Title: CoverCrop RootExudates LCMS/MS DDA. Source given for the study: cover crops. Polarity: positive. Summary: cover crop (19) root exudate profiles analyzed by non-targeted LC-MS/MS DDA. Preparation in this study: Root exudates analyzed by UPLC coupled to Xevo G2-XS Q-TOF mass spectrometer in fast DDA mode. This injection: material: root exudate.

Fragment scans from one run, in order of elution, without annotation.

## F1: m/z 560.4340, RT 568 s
[163.117, 44]
[167.098, 74]
[209.119, 48]
[229.081, 43]
[231.082, 96]
[264.132, 44]
[267.190, 46]
[283.235, 72]
[285.124, 100]
[336.228, 67]
[337.212, 56]
[350.209, 67]
[357.155, 82]
[361.203, 50]
[366.175, 61]
[368.989, 44]
[387.200, 52]
[404.346, 46]
[427.320, 48]
[443.256, 70]
[459.167, 67]
[475.849, 52]
[511.299, 74]
[519.312, 48]
[522.203, 52]
[529.062, 44]
[530.375, 44]
[542.820, 52]

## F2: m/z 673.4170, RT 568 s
[111.085, 16]
[135.118, 6]
[196.071, 5]
[255.108, 8]
[297.097, 5]
[297.153, 7]
[341.217, 5]
[357.135, 17]
[365.130, 5]
[411.170, 7]
[419.142, 5]
[437.265, 6]
[486.655, 10]
[502.518, 6]
[530.312, 7]
[539.238, 6]
[549.708, 6]
[562.396, 6]
[591.981, 8]
[592.990, 11]
[593.243, 6]
[627.370, 6]
[632.358, 6]
[655.356, 8]
[656.158, 5]
[661.132, 8]
[664.850, 6]
[673.422, 100]

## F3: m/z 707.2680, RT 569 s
[153.124, 6]
[281.151, 5]
[298.139, 11]
[316.195, 5]
[358.149, 6]
[373.125, 100]
[373.159, 5]
[413.345, 5]
[447.224, 5]
[454.129, 5]
[458.237, 5]
[530.134, 5]
[549.015, 6]
[551.264, 6]
[551.289, 9]
[583.048, 5]
[614.266, 6]
[648.065, 5]
[660.278, 5]
[666.360, 9]
[666.425, 5]
[670.349, 10]
[672.289, 5]
[676.898, 5]
[688.358, 6]
[688.687, 7]
[692.690, 7]
[707.261, 33]

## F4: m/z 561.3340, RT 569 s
[133.096, 56]
[163.117, 46]
[171.122, 63]
[193.140, 57]
[214.079, 41]
[223.136, 50]
[229.159, 100]
[235.018, 44]
[236.106, 41]
[289.123, 94]
[294.183, 63]
[348.114, 41]
[357.153, 41]
[361.215, 41]
[368.299, 50]
[377.329, 82]
[393.274, 41]
[408.450, 43]
[414.270, 44]
[427.254, 46]
[449.352, 48]
[461.244, 78]
[475.161, 63]
[477.210, 54]
[498.230, 46]
[515.231, 44]
[526.855, 43]
[543.313, 82]

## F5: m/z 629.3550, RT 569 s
[164.069, 66]
[203.073, 47]
[244.069, 72]
[269.094, 42]
[282.805, 51]
[296.090, 47]
[301.212, 42]
[331.201, 40]
[347.183, 62]
[350.300, 47]
[368.232, 40]
[369.083, 42]
[379.191, 75]
[427.128, 42]
[432.127, 40]
[453.265, 51]
[465.800, 49]
[476.325, 40]
[481.744, 45]
[484.060, 85]
[513.253, 49]
[527.259, 72]
[549.234, 66]
[569.289, 96]
[571.324, 77]
[583.367, 100]
[585.139, 58]
[585.313, 64]

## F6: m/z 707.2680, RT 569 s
[235.137, 8]
[281.077, 6]
[283.103, 5]
[358.163, 6]
[367.252, 6]
[373.129, 100]
[374.124, 17]
[377.191, 11]
[379.206, 6]
[389.322, 5]
[409.162, 7]
[469.158, 5]
[487.194, 6]
[491.239, 5]
[523.280, 14]
[572.417, 6]
[584.782, 5]
[623.391, 5]
[624.313, 7]
[644.414, 5]
[649.333, 8]
[663.298, 11]
[667.426, 6]
[684.897, 5]
[686.374, 6]
[689.355, 8]
[690.351, 11]
[691.338, 7]

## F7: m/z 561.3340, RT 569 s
[155.077, 26]
[218.135, 25]
[247.092, 38]
[249.191, 52]
[260.082, 28]
[265.104, 23]
[281.117, 23]
[282.140, 26]
[308.180, 24]
[326.092, 25]
[334.234, 32]
[344.179, 24]
[346.320, 41]
[357.149, 100]
[370.265, 25]
[383.138, 46]
[395.252, 23]
[417.325, 58]
[425.322, 31]
[442.150, 37]
[445.238, 28]
[452.221, 23]
[487.281, 38]
[489.220, 24]
[505.246, 30]
[520.257, 29]
[528.090, 43]
[543.423, 24]

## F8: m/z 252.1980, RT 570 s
[79.053, 19]
[81.072, 52]
[98.985, 18]
[109.099, 19]
[140.109, 18]
[145.017, 59]
[147.123, 32]
[166.127, 19]
[168.132, 19]
[176.061, 41]
[187.107, 18]
[189.043, 40]
[194.165, 26]
[196.122, 23]
[197.049, 21]
[203.057, 18]
[207.115, 18]
[210.195, 32]
[223.133, 100]
[224.118, 18]
[225.085, 16]
[234.190, 18]
[235.146, 25]
[236.142, 58]
[237.107, 19]
[237.126, 28]
[237.154, 33]
[238.156, 28]

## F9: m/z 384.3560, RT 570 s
[87.047, 30]
[189.063, 23]
[189.134, 22]
[227.142, 14]
[240.049, 14]
[244.848, 18]
[245.159, 15]
[251.163, 14]
[256.871, 15]
[259.097, 58]
[262.100, 19]
[265.158, 14]
[279.179, 15]
[279.236, 14]
[287.129, 69]
[295.150, 14]
[296.334, 15]
[298.347, 100]
[299.352, 61]
[302.256, 14]
[306.166, 14]
[324.230, 22]
[338.267, 15]
[343.170, 22]
[343.191, 15]
[343.224, 38]
[345.239, 20]
[368.210, 14]

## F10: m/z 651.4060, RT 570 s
[103.066, 4]
[127.067, 4]
[176.120, 5]
[237.104, 4]
[237.151, 5]
[296.151, 4]
[325.247, 4]
[330.148, 4]
[354.920, 12]
[366.129, 7]
[455.342, 5]
[481.264, 5]
[494.224, 4]
[529.046, 6]
[531.434, 5]
[537.340, 5]
[538.361, 9]
[538.816, 5]
[590.384, 5]
[606.316, 7]
[610.304, 10]
[611.385, 8]
[612.249, 5]
[615.870, 5]
[617.391, 5]
[623.364, 5]
[632.339, 5]
[651.411, 100]

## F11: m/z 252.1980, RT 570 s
[80.059, 29]
[93.023, 33]
[93.072, 38]
[97.062, 41]
[98.985, 42]
[98.991, 44]
[112.076, 70]
[116.058, 34]
[133.105, 42]
[135.076, 32]
[137.097, 28]
[145.020, 38]
[151.125, 32]
[165.096, 28]
[181.138, 29]
[182.108, 29]
[183.083, 37]
[195.111, 44]
[196.170, 54]
[222.088, 33]
[222.121, 29]
[222.140, 100]
[223.047, 75]
[224.143, 30]
[224.151, 55]
[233.137, 28]
[238.151, 65]
[250.217, 28]

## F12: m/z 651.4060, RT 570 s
[131.086, 4]
[133.083, 3]
[147.103, 4]
[147.112, 6]
[210.099, 3]
[264.245, 6]
[282.131, 3]
[329.192, 7]
[347.249, 2]
[349.194, 3]
[350.143, 3]
[354.338, 7]
[389.291, 6]
[407.250, 5]
[432.308, 3]
[439.928, 14]
[496.483, 3]
[501.693, 3]
[511.379, 3]
[520.804, 2]
[537.031, 3]
[551.056, 3]
[575.335, 3]
[592.041, 4]
[606.817, 3]
[640.683, 8]
[643.305, 3]
[651.413, 100]

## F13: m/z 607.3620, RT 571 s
[81.051, 41]
[175.011, 28]
[183.126, 27]
[203.107, 30]
[217.083, 28]
[229.209, 28]
[245.151, 52]
[249.106, 31]
[279.178, 51]
[281.114, 48]
[293.141, 31]
[294.175, 31]
[301.200, 39]
[376.181, 55]
[436.746, 34]
[451.214, 35]
[460.109, 46]
[463.184, 46]
[476.178, 28]
[476.742, 34]
[483.258, 27]
[495.235, 46]
[495.262, 30]
[509.004, 27]
[525.212, 37]
[533.883, 100]
[562.306, 27]
[563.183, 38]

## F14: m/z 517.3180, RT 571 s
[87.051, 58]
[163.036, 26]
[176.069, 25]
[209.082, 27]
[219.150, 34]
[266.102, 25]
[268.262, 27]
[269.152, 26]
[280.894, 43]
[307.154, 26]
[313.215, 30]
[352.129, 26]
[352.258, 31]
[353.131, 78]
[354.140, 66]
[371.255, 36]
[415.211, 28]
[418.267, 27]
[420.124, 26]
[431.180, 28]
[471.306, 100]
[476.194, 64]
[476.266, 26]
[477.252, 41]
[477.759, 28]
[482.391, 44]
[488.285, 26]
[499.336, 27]

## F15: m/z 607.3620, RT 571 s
[109.068, 15]
[133.085, 14]
[144.113, 18]
[150.983, 13]
[170.124, 44]
[178.133, 14]
[232.032, 24]
[237.237, 15]
[239.096, 18]
[296.174, 13]
[299.224, 20]
[326.221, 13]
[355.171, 28]
[357.138, 13]
[367.259, 18]
[377.155, 14]
[403.315, 13]
[455.311, 13]
[482.821, 18]
[485.153, 16]
[526.996, 13]
[547.323, 14]
[564.223, 13]
[572.417, 18]
[582.818, 23]
[590.378, 13]
[591.359, 13]
[607.358, 100]

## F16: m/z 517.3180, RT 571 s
[133.042, 17]
[139.113, 8]
[166.095, 8]
[215.141, 9]
[243.174, 8]
[250.165, 10]
[259.138, 11]
[265.115, 8]
[265.143, 11]
[277.230, 8]
[301.179, 8]
[305.203, 9]
[332.336, 14]
[349.165, 19]
[353.133, 36]
[366.189, 8]
[386.242, 11]
[417.192, 9]
[444.194, 9]
[458.346, 18]
[459.331, 9]
[473.263, 9]
[477.268, 13]
[477.376, 8]
[482.281, 10]
[495.786, 9]
[512.626, 9]
[517.324, 100]

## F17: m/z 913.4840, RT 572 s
[203.180, 1]
[360.132, 1]
[444.986, 1]
[452.794, 1]
[504.306, 1]
[525.673, 1]
[571.139, 1]
[602.288, 1]
[625.347, 2]
[626.761, 1]
[646.923, 1]
[662.341, 1]
[692.626, 1]
[711.670, 1]
[712.357, 1]
[799.435, 1]
[815.240, 1]
[831.112, 1]
[832.817, 1]
[853.589, 1]
[875.742, 1]
[890.833, 2]
[908.826, 1]
[913.479, 100]

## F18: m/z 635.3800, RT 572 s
[135.124, 95]
[223.087, 58]
[235.173, 67]
[239.130, 51]
[286.197, 74]
[301.188, 79]
[318.185, 51]
[337.246, 58]
[374.134, 63]
[382.125, 88]
[391.247, 60]
[432.192, 56]
[488.322, 70]
[494.831, 100]
[495.338, 60]
[496.345, 60]
[529.241, 56]
[532.304, 58]
[542.142, 98]
[548.984, 74]
[553.079, 56]
[557.363, 70]
[577.385, 58]
[585.304, 60]
[590.191, 67]
[602.283, 56]
[612.692, 58]
[617.429, 72]

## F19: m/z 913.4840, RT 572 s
[99.079, 1]
[133.085, 1]
[238.226, 2]
[270.173, 1]
[314.031, 1]
[403.187, 1]
[458.307, 1]
[469.308, 1]
[481.367, 1]
[485.910, 2]
[550.263, 1]
[570.281, 1]
[582.395, 1]
[591.094, 1]
[608.308, 2]
[614.817, 1]
[654.413, 1]
[682.047, 1]
[703.155, 1]
[738.050, 1]
[827.214, 1]
[840.663, 1]
[865.460, 1]
[869.093, 1]
[895.178, 1]
[896.080, 1]
[896.529, 1]
[913.479, 100]

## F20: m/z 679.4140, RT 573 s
[58.065, 5]
[177.119, 5]
[201.096, 6]
[248.100, 6]
[259.059, 5]
[293.190, 4]
[337.132, 6]
[342.172, 6]
[373.166, 5]
[390.748, 5]
[462.173, 7]
[465.274, 7]
[490.336, 11]
[495.271, 6]
[495.411, 6]
[528.349, 10]
[544.865, 5]
[589.113, 11]
[593.121, 11]
[596.134, 8]
[619.130, 11]
[620.302, 5]
[620.384, 5]
[633.081, 5]
[638.193, 5]
[638.437, 5]
[639.226, 6]
[679.411, 100]

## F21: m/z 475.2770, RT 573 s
[85.063, 15]
[98.980, 14]
[138.090, 14]
[147.121, 15]
[157.100, 15]
[161.127, 15]
[187.155, 14]
[196.092, 15]
[210.105, 17]
[227.080, 17]
[254.124, 22]
[256.803, 15]
[292.226, 19]
[295.226, 13]
[299.198, 27]
[307.903, 15]
[311.137, 14]
[327.177, 15]
[348.136, 19]
[351.132, 16]
[352.136, 100]
[353.138, 27]
[354.018, 15]
[373.311, 15]
[409.304, 16]
[417.238, 24]
[430.337, 15]
[435.157, 29]

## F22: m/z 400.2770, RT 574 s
[89.061, 20]
[94.072, 4]
[109.101, 5]
[121.067, 100]
[125.008, 4]
[132.001, 7]
[133.086, 7]
[133.097, 17]
[134.087, 5]
[145.126, 4]
[165.092, 31]
[165.102, 9]
[166.104, 13]
[169.029, 7]
[182.092, 6]
[199.118, 7]
[210.145, 7]
[217.191, 14]
[258.236, 5]
[271.154, 11]
[271.161, 33]
[277.224, 21]
[298.157, 5]
[310.318, 9]
[341.024, 6]
[355.106, 5]
[359.152, 7]
[361.270, 5]

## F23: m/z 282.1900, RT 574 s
[67.052, 17]
[69.070, 35]
[71.057, 27]
[79.056, 13]
[93.067, 27]
[95.093, 16]
[109.099, 25]
[109.106, 25]
[118.058, 15]
[121.106, 27]
[134.098, 100]
[137.133, 20]
[149.135, 13]
[156.013, 13]
[156.872, 23]
[177.157, 13]
[181.107, 17]
[182.109, 30]
[184.114, 29]
[185.125, 28]
[186.085, 17]
[210.133, 20]
[211.140, 28]
[212.040, 22]
[213.150, 19]
[224.134, 33]
[249.154, 22]
[254.174, 49]

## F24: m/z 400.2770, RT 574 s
[89.060, 9]
[89.069, 11]
[119.047, 11]
[121.065, 100]
[121.074, 38]
[122.066, 9]
[133.089, 29]
[134.084, 6]
[165.092, 70]
[173.061, 12]
[177.119, 9]
[182.137, 7]
[188.160, 12]
[209.118, 19]
[209.128, 8]
[233.192, 11]
[269.187, 10]
[271.154, 73]
[277.207, 9]
[277.218, 9]
[278.856, 8]
[288.757, 7]
[291.185, 10]
[303.137, 7]
[319.233, 10]
[340.199, 9]
[360.185, 12]
[382.339, 7]

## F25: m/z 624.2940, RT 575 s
[109.992, 32]
[117.959, 40]
[184.071, 38]
[184.081, 40]
[196.113, 32]
[210.085, 32]
[235.118, 32]
[238.118, 33]
[265.107, 35]
[271.118, 38]
[288.690, 33]
[303.129, 35]
[307.269, 44]
[327.193, 48]
[355.150, 100]
[360.073, 54]
[389.268, 33]
[434.046, 44]
[441.178, 33]
[465.160, 33]
[481.263, 84]
[524.185, 33]
[539.364, 37]
[547.405, 43]
[584.166, 67]
[586.717, 41]
[606.378, 33]
[616.141, 33]

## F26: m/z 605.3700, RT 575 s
[101.030, 8]
[109.059, 7]
[237.154, 11]
[261.785, 10]
[314.140, 7]
[316.202, 9]
[327.168, 7]
[342.143, 10]
[391.140, 9]
[429.265, 7]
[436.164, 8]
[442.173, 21]
[449.284, 10]
[500.141, 9]
[503.229, 12]
[507.189, 15]
[520.303, 8]
[523.987, 12]
[527.297, 8]
[537.701, 10]
[548.284, 8]
[548.307, 7]
[564.939, 8]
[569.830, 8]
[587.380, 13]
[590.002, 8]
[597.847, 17]
[605.367, 100]

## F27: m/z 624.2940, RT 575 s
[105.036, 40]
[140.914, 51]
[184.086, 91]
[191.133, 38]
[199.128, 40]
[222.084, 70]
[233.045, 38]
[275.089, 38]
[280.704, 49]
[281.053, 40]
[283.174, 49]
[306.019, 41]
[307.218, 38]
[319.180, 38]
[319.236, 41]
[337.234, 45]
[347.258, 66]
[376.088, 47]
[414.115, 40]
[451.226, 89]
[478.107, 100]
[519.924, 47]
[526.413, 41]
[541.308, 79]
[543.281, 57]
[543.315, 72]
[578.353, 40]
[603.789, 47]

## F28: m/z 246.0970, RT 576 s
[78.043, 4]
[95.083, 3]
[107.064, 3]
[113.968, 3]
[116.059, 6]
[117.075, 3]
[117.935, 4]
[118.921, 3]
[124.086, 30]
[124.094, 9]
[131.051, 3]
[137.029, 4]
[154.076, 7]
[167.906, 3]
[181.100, 4]
[191.080, 7]
[191.113, 4]
[192.085, 3]
[203.101, 10]
[205.107, 3]
[217.099, 11]
[219.121, 3]
[220.979, 3]
[230.095, 4]
[231.076, 7]
[231.104, 100]
[232.111, 22]
[232.127, 11]

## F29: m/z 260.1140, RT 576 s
[104.020, 6]
[107.082, 6]
[116.058, 6]
[118.923, 7]
[129.068, 14]
[136.928, 7]
[137.014, 7]
[139.830, 6]
[141.017, 8]
[141.025, 6]
[145.101, 7]
[149.094, 6]
[156.077, 6]
[162.947, 6]
[179.042, 6]
[215.186, 9]
[216.084, 6]
[217.065, 10]
[219.116, 27]
[226.078, 6]
[240.086, 6]
[242.136, 10]
[243.177, 6]
[245.065, 8]
[245.123, 100]
[246.121, 6]
[247.070, 12]
[258.099, 8]

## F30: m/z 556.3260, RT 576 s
[176.076, 40]
[191.142, 31]
[221.126, 35]
[240.130, 29]
[299.115, 29]
[333.209, 34]
[341.186, 35]
[348.171, 38]
[356.663, 49]
[367.169, 32]
[371.223, 29]
[373.172, 44]
[374.148, 32]
[395.173, 31]
[416.171, 49]
[426.213, 40]
[428.217, 41]
[430.181, 65]
[431.067, 46]
[469.319, 37]
[493.308, 32]
[494.340, 31]
[506.717, 31]
[510.313, 37]
[514.363, 37]
[515.182, 46]
[521.370, 34]
[541.321, 100]

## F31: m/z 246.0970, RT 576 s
[77.038, 4]
[91.058, 3]
[93.065, 3]
[95.094, 6]
[103.053, 4]
[107.057, 3]
[117.079, 5]
[118.071, 5]
[124.088, 45]
[129.039, 3]
[129.072, 8]
[147.080, 3]
[148.084, 3]
[150.103, 4]
[176.107, 3]
[186.141, 3]
[187.146, 3]
[191.093, 3]
[205.102, 7]
[216.081, 3]
[217.084, 3]
[217.101, 4]
[218.104, 3]
[219.122, 8]
[229.043, 3]
[231.104, 100]
[232.111, 31]
[232.141, 6]

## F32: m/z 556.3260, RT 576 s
[117.095, 90]
[149.030, 42]
[152.107, 42]
[153.021, 63]
[199.123, 42]
[218.084, 42]
[245.155, 44]
[252.161, 50]
[267.170, 50]
[307.142, 50]
[322.283, 56]
[328.121, 56]
[365.262, 100]
[374.135, 44]
[391.235, 50]
[394.802, 46]
[414.815, 56]
[427.215, 46]
[436.225, 67]
[465.138, 65]
[474.224, 44]
[498.285, 52]
[510.320, 48]
[511.383, 56]
[515.409, 44]
[517.318, 54]
[521.390, 44]
[528.251, 48]

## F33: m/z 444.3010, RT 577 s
[89.060, 29]
[89.068, 7]
[91.057, 12]
[119.048, 8]
[121.066, 100]
[133.085, 35]
[133.092, 19]
[147.080, 17]
[147.089, 5]
[156.941, 4]
[165.094, 70]
[167.113, 4]
[170.998, 4]
[177.107, 7]
[177.116, 8]
[185.105, 4]
[185.117, 14]
[209.118, 23]
[233.190, 25]
[263.179, 4]
[277.217, 30]
[278.225, 7]
[301.143, 8]
[315.181, 60]
[315.199, 14]
[316.189, 10]
[333.130, 34]
[333.144, 11]

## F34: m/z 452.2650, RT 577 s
[110.034, 5]
[116.060, 3]
[123.045, 5]
[138.070, 8]
[147.122, 5]
[151.082, 4]
[152.110, 8]
[160.979, 6]
[166.092, 8]
[166.102, 7]
[168.103, 6]
[186.134, 4]
[210.114, 4]
[233.164, 5]
[256.104, 5]
[297.153, 5]
[301.138, 4]
[309.269, 7]
[364.320, 4]
[365.060, 5]
[370.306, 6]
[371.022, 7]
[371.161, 100]
[380.290, 4]
[394.342, 5]
[413.264, 6]
[422.270, 6]
[435.221, 4]

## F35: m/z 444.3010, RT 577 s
[89.059, 26]
[89.066, 12]
[93.068, 6]
[121.066, 100]
[122.069, 6]
[133.088, 78]
[147.078, 14]
[147.088, 5]
[165.091, 94]
[166.092, 10]
[177.114, 10]
[185.112, 5]
[185.123, 13]
[209.120, 37]
[227.131, 10]
[233.188, 20]
[234.193, 10]
[271.155, 10]
[277.211, 23]
[277.226, 15]
[278.222, 10]
[301.138, 12]
[301.152, 6]
[315.184, 71]
[316.179, 7]
[333.128, 17]
[333.146, 14]
[444.305, 6]

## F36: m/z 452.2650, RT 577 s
[110.031, 10]
[117.089, 5]
[128.954, 5]
[136.076, 5]
[138.061, 12]
[139.043, 6]
[163.153, 6]
[183.120, 5]
[188.103, 6]
[189.158, 5]
[197.117, 5]
[203.145, 5]
[214.143, 5]
[224.102, 6]
[224.143, 5]
[238.115, 8]
[239.123, 7]
[295.221, 5]
[337.170, 6]
[364.254, 6]
[371.161, 100]
[371.177, 21]
[371.197, 6]
[381.351, 7]
[395.173, 8]
[403.291, 6]
[411.233, 12]
[435.351, 6]

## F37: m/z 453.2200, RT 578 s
[110.096, 4]
[127.050, 5]
[138.063, 10]
[139.072, 5]
[142.961, 5]
[174.128, 4]
[196.122, 4]
[210.086, 10]
[238.114, 5]
[238.128, 5]
[256.224, 15]
[321.232, 5]
[336.255, 5]
[340.389, 5]
[347.183, 5]
[369.149, 5]
[371.164, 100]
[372.155, 4]
[372.172, 20]
[372.315, 10]
[379.253, 5]
[390.429, 5]
[393.263, 11]
[408.342, 11]
[417.299, 5]
[419.220, 8]
[435.208, 8]
[437.386, 5]

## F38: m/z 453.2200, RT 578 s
[59.056, 3]
[93.072, 3]
[110.030, 4]
[123.042, 3]
[125.100, 3]
[137.066, 3]
[137.102, 4]
[138.068, 8]
[166.114, 5]
[212.097, 3]
[224.178, 5]
[229.046, 3]
[255.210, 3]
[267.031, 3]
[276.237, 6]
[287.147, 3]
[337.237, 4]
[355.200, 4]
[357.259, 4]
[371.163, 100]
[371.320, 4]
[372.154, 3]
[372.172, 22]
[411.215, 4]
[413.278, 4]
[436.155, 3]
[436.359, 3]
[453.217, 3]

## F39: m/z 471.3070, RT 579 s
[89.057, 15]
[89.062, 28]
[121.066, 100]
[133.087, 33]
[133.098, 11]
[147.081, 32]
[148.087, 7]
[149.099, 6]
[165.089, 36]
[165.099, 31]
[177.122, 9]
[177.181, 7]
[209.114, 6]
[209.124, 7]
[233.189, 42]
[233.197, 16]
[234.201, 9]
[271.155, 8]
[277.212, 28]
[277.225, 26]
[278.223, 14]
[327.208, 8]
[349.157, 6]
[349.174, 19]
[349.260, 9]
[390.199, 13]
[425.367, 7]
[426.275, 7]

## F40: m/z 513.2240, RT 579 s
[89.056, 48]
[89.063, 100]
[112.080, 38]
[116.979, 67]
[121.063, 38]
[133.088, 64]
[196.923, 40]
[209.121, 41]
[210.086, 67]
[210.096, 99]
[252.887, 36]
[253.149, 62]
[271.230, 40]
[273.148, 41]
[277.218, 76]
[288.131, 48]
[302.110, 55]
[306.167, 38]
[311.248, 45]
[328.182, 40]
[353.164, 62]
[391.857, 38]
[392.158, 50]
[402.284, 40]
[461.334, 48]
[473.336, 43]
[490.820, 47]
[510.548, 45]

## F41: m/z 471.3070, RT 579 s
[87.049, 4]
[89.058, 12]
[89.064, 47]
[91.056, 14]
[93.076, 5]
[121.066, 100]
[122.079, 9]
[133.086, 43]
[133.096, 6]
[135.116, 3]
[143.092, 6]
[147.076, 9]
[147.086, 8]
[163.114, 7]
[165.091, 58]
[177.117, 5]
[177.129, 7]
[207.071, 6]
[209.121, 12]
[233.189, 55]
[234.188, 8]
[277.214, 35]
[277.225, 22]
[278.237, 5]
[315.187, 4]
[327.152, 4]
[349.177, 4]
[471.313, 17]

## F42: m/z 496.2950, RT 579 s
[132.092, 58]
[172.936, 55]
[189.096, 75]
[265.142, 55]
[275.112, 77]
[280.021, 69]
[296.177, 66]
[298.953, 61]
[302.146, 55]
[326.196, 69]
[326.211, 100]
[327.143, 86]
[330.172, 58]
[359.250, 66]
[366.759, 94]
[367.056, 58]
[377.176, 66]
[381.151, 66]
[393.203, 66]
[396.294, 83]
[410.253, 55]
[414.973, 80]
[415.128, 61]
[416.214, 55]
[439.833, 64]
[455.138, 61]
[461.282, 75]
[467.369, 64]

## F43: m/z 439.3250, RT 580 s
[111.120, 64]
[121.102, 44]
[133.105, 78]
[135.118, 87]
[136.044, 33]
[159.117, 84]
[171.112, 35]
[173.131, 100]
[177.131, 55]
[183.049, 37]
[193.167, 44]
[201.168, 60]
[227.060, 37]
[242.168, 38]
[245.194, 40]
[252.164, 41]
[255.219, 35]
[258.227, 67]
[271.207, 37]
[273.221, 36]
[299.241, 40]
[311.235, 36]
[357.145, 54]
[357.158, 62]
[367.310, 78]
[399.269, 36]
[421.339, 94]
[421.359, 57]

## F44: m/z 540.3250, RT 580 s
[115.091, 40]
[134.989, 55]
[149.133, 72]
[177.108, 41]
[211.090, 52]
[237.173, 41]
[243.141, 57]
[278.285, 47]
[279.326, 52]
[312.089, 43]
[382.209, 45]
[383.173, 60]
[387.217, 43]
[403.443, 47]
[411.241, 50]
[450.238, 47]
[466.953, 79]
[484.279, 48]
[491.209, 41]
[503.353, 43]
[505.292, 43]
[510.334, 45]
[522.224, 100]
[522.288, 50]
[522.337, 52]
[523.278, 59]
[530.122, 45]
[538.498, 60]

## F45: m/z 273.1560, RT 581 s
[96.990, 6]
[107.086, 6]
[109.073, 14]
[115.059, 7]
[128.908, 8]
[143.091, 9]
[147.112, 7]
[147.972, 7]
[149.097, 6]
[150.972, 9]
[155.088, 6]
[161.139, 7]
[181.091, 10]
[191.125, 6]
[212.155, 13]
[212.167, 8]
[225.126, 38]
[227.174, 7]
[229.101, 11]
[232.132, 7]
[241.150, 10]
[242.070, 6]
[242.092, 6]
[243.129, 14]
[244.135, 6]
[246.198, 20]
[255.173, 100]
[256.123, 7]

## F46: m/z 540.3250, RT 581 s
[123.042, 78]
[144.069, 96]
[189.168, 49]
[214.048, 49]
[217.128, 53]
[269.232, 69]
[349.164, 49]
[388.360, 47]
[389.183, 53]
[409.166, 53]
[412.204, 59]
[416.896, 53]
[422.108, 49]
[461.235, 98]
[473.272, 92]
[481.157, 63]
[484.786, 100]
[494.301, 67]
[499.330, 84]
[526.172, 49]

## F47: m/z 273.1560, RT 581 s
[105.074, 8]
[111.083, 8]
[137.963, 8]
[142.084, 21]
[147.021, 8]
[153.068, 15]
[157.109, 8]
[158.104, 22]
[176.145, 8]
[185.094, 12]
[193.112, 9]
[203.128, 10]
[212.164, 22]
[215.085, 8]
[219.190, 9]
[225.129, 13]
[227.179, 19]
[236.152, 13]
[240.149, 20]
[241.154, 12]
[243.110, 14]
[245.147, 23]
[255.172, 100]
[255.182, 33]
[255.194, 11]
[256.179, 17]
[258.151, 8]
[259.140, 10]

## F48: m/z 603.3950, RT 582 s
[87.045, 9]
[89.056, 23]
[89.062, 89]
[121.065, 20]
[133.084, 100]
[135.105, 11]
[147.080, 23]
[149.103, 10]
[163.121, 14]
[165.091, 49]
[165.102, 18]
[167.105, 10]
[177.109, 17]
[177.117, 31]
[192.109, 9]
[209.116, 10]
[233.187, 52]
[234.195, 21]
[259.211, 9]
[277.216, 80]
[277.231, 30]
[278.217, 14]
[328.031, 10]
[360.146, 13]
[378.115, 10]
[421.227, 19]
[447.242, 14]
[559.388, 37]

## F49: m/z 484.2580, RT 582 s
[121.103, 35]
[124.080, 39]
[128.060, 32]
[139.073, 33]
[151.119, 68]
[179.114, 36]
[187.137, 36]
[215.132, 32]
[227.030, 32]
[233.074, 59]
[259.163, 33]
[259.174, 40]
[265.205, 32]
[265.916, 41]
[281.265, 57]
[283.089, 85]
[284.291, 36]
[296.127, 63]
[301.099, 33]
[308.141, 41]
[309.176, 33]
[347.255, 52]
[361.183, 43]
[366.124, 33]
[429.209, 40]
[450.396, 100]
[454.279, 39]
[467.401, 33]

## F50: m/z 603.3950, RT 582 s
[87.046, 7]
[89.059, 37]
[90.062, 3]
[121.062, 13]
[131.072, 20]
[133.086, 96]
[149.099, 11]
[165.094, 28]
[177.106, 5]
[177.117, 23]
[209.113, 10]
[209.123, 11]
[233.189, 33]
[255.171, 5]
[259.204, 13]
[265.176, 9]
[275.238, 7]
[277.218, 100]
[278.219, 5]
[278.229, 8]
[315.189, 6]
[321.241, 9]
[321.252, 7]
[365.052, 4]
[403.243, 4]
[447.275, 9]
[559.378, 6]
[581.321, 4]

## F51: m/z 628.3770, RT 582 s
[83.014, 42]
[302.984, 50]
[315.041, 49]
[319.166, 59]
[350.171, 41]
[418.030, 42]
[423.794, 77]
[445.939, 45]
[499.712, 79]
[513.012, 38]
[555.202, 44]
[584.312, 100]
[591.954, 46]
